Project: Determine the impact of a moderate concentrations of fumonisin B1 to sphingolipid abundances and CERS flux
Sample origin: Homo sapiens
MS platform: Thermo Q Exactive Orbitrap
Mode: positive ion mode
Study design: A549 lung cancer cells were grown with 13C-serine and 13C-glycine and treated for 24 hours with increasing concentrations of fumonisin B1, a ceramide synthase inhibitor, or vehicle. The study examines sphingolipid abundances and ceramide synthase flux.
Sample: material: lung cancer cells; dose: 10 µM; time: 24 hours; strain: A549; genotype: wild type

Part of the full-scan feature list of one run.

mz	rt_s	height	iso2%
1590.148	699	3.7e6	-
820.586	699	2.8e6	-
854.568	699	2.1e6	-
710.512	700	2.2e6	28
1528.132	700	2.1e6	-
934.639	700	2.3e6	17
1567.152	701	6.0e6	-
1504.134	701	4.4e6	47
808.586	701	3.2e8	14
746.570	701	2.5e8	11
830.567	701	1.2e7	-
790.539	701	1.0e7	68
1554.149	701	6.6e6	48
750.596	701	2.7e6	-
657.582	701	2.4e6	-
649.519	701	1.7e6	-
751.601	702	8.2e7	9
1493.136	702	2.7e6	-
1592.163	702	4.6e6	60
1616.164	702	4.2e6	53
1559.180	702	2.2e6	62
1530.148	703	3.2e6	-
1574.117	703	2.1e6	109
1512.102	703	2.0e6	-
704.523	703	2.7e6	41
766.539	704	7.0e7	67
625.519	704	1.3e7	11
709.554	704	1.1e7	9
792.591	704	7.5e6	15
788.520	704	3.3e6	33
568.535	704	2.4e6	12
607.392	704	2.0e6	-
742.539	705	1.3e7	53
858.601	705	5.9e6	-
1550.112	705	2.1e6	-
674.512	705	8.6e6	21
780.591	706	1.9e6	-
736.529	706	1.7e6	-
716.560	707	2.5e7	-
740.557	707	2.7e6	-
856.583	707	2.3e6	-
784.585	707	1.9e8	14
731.607	707	2.5e7	49
1484.922	707	5.9e6	92
601.519	707	3.4e6	-
821.588	707	1.8e6	-
772.585	708	8.8e7	12
790.575	708	9.5e6	-
832.264	708	8.2e6	-
849.291	708	3.8e6	-
1557.168	708	1.7e6	-
1194.819	708	6.5e6	36
795.570	708	1.9e6	-
1569.168	709	3.4e6	-
1480.132	709	1.9e6	39
1518.148	709	7.6e6	-
1506.149	709	5.6e6	42
730.539	709	4.8e6	-
1543.152	709	4.4e6	-
734.570	710	7.0e8	12
718.575	710	6.8e7	12
1468.133	710	2.6e7	42
756.552	710	2.5e7	-
1452.138	710	5.4e6	34
1502.107	710	4.3e6	-
1500.097	710	2.9e6	-
772.527	710	2.1e6	-
1482.092	710	5.3e6	-
607.509	710	2.5e6	12
770.510	710	1.7e6	-
748.528	711	4.3e7	38
1568.161	711	4.2e6	-
796.586	711	1.4e7	-
1500.143	711	3.2e6	54
692.523	711	2.8e6	63
834.601	712	5.6e7	13
766.575	712	5.5e7	-
793.594	712	7.9e6	-
665.583	712	6.1e6	12
704.559	712	3.9e6	-
1492.068	712	2.0e6	60
788.557	712	2.0e6	-
766.678	712	1.3e7	12
1458.091	712	8.1e6	71
846.280	712	4.1e6	-
754.539	712	4.0e6	-
1468.926	712	2.6e6	88
742.575	713	1.1e7	-
1485.957	713	3.2e6	76
816.591	713	2.8e6	-
1472.048	713	1.9e6	-
724.528	713	2.1e8	30
1494.149	713	1.5e7	45
583.509	713	1.4e7	9
1448.049	713	1.1e7	86
746.510	713	5.6e6	-
1508.107	713	4.1e6	-
1594.179	713	2.9e6	-
1478.155	713	2.2e6	48
1527.161	713	2.2e6	-
1503.157	713	1.8e6	-
610.184	714	1.4e7	33
1544.163	714	6.3e6	-
768.589	714	4.8e7	12
706.575	714	3.9e6	-
1504.168	714	3.0e6	-
1533.167	714	2.5e6	-
701.532	714	2.2e6	21
1484.106	715	5.1e7	69
744.591	715	1.8e7	11
1528.169	715	5.7e6	49
1570.179	715	5.7e6	-
1526.156	715	2.6e6	-
799.545	715	2.2e6	-
774.542	715	4.2e6	62
760.586	716	2.5e9	12
783.570	716	2.4e7	-
553.568	716	1.2e7	9
571.579	716	5.6e6	-
700.528	716	5.3e6	-
822.601	716	4.3e6	23
1489.125	716	2.8e6	-
1534.120	716	2.6e6	-
760.304	716	7.0e8	5
777.328	716	2.4e8	5
1520.164	716	2.0e8	45
1519.598	716	2.8e7	22
820.359	716	2.7e7	5
1536.624	716	2.7e7	22
1531.655	716	2.6e6	-
1505.173	716	2.5e6	-
1151.366	716	2.3e6	-
1900.455	716	2.1e6	-
1552.171	716	1.9e6	-
782.567	717	4.7e7	-
792.590	717	1.4e7	-
782.283	717	1.3e7	-
1571.183	717	4.9e6	-
1541.580	717	4.7e6	36
740.521	717	2.1e6	-
1478.117	718	1.8e7	95
798.541	718	4.6e6	-
818.607	718	3.6e6	21
798.258	718	2.6e6	-
568.297	718	2.0e6	-
718.539	719	5.4e7	62
577.519	719	1.8e7	-
1509.167	719	2.3e6	-
1437.073	719	1.9e6	86
1510.123	719	1.4e7	80
860.617	719	7.8e6	-
735.629	719	3.7e6	-
730.575	719	2.6e6	-
784.571	719	1.7e6	-
750.544	720	5.4e7	45
748.586	720	2.2e7	13
609.525	720	4.4e6	17
1470.083	720	2.8e6	-
733.623	720	2.2e6	-
1533.613	721	7.3e6	21
1554.184	721	3.1e6	51
1468.076	721	2.2e6	-
794.606	721	4.4e7	12
791.344	721	4.4e7	6
550.629	721	8.6e6	8
732.591	721	8.4e6	10
1547.629	721	5.9e6	26
796.299	721	5.6e6	-
1550.640	721	3.8e6	24
780.590	721	1.8e6	-
772.525	721	1.8e6	-
774.318	722	2.1e8	6
1546.181	722	2.9e7	58
1536.138	722	4.4e6	92
834.375	722	4.1e6	-
1564.656	722	1.8e6	-
803.632	722	5.9e7	11
802.626	722	2.3e6	-
1563.211	722	2.2e6	63
1594.180	722	2.2e6	-
1580.203	722	1.9e6	-
834.601	723	3.6e7	-
808.583	723	2.7e7	-
1504.132	723	7.8e6	93
1589.228	723	3.6e6	57
786.601	723	8.1e8	14
1572.196	723	2.8e7	56
798.601	723	9.0e6	15
824.556	723	2.1e6	-
603.535	724	2.2e7	9
651.535	724	2.0e6	-
744.555	724	9.4e7	53
1530.146	724	1.3e7	82
792.554	724	9.4e6	94
1488.099	724	3.9e6	-
766.537	724	3.9e6	-
1620.196	724	3.2e6	-
1596.196	726	1.3e7	52
832.583	726	5.4e6	-
1535.181	726	2.2e6	-
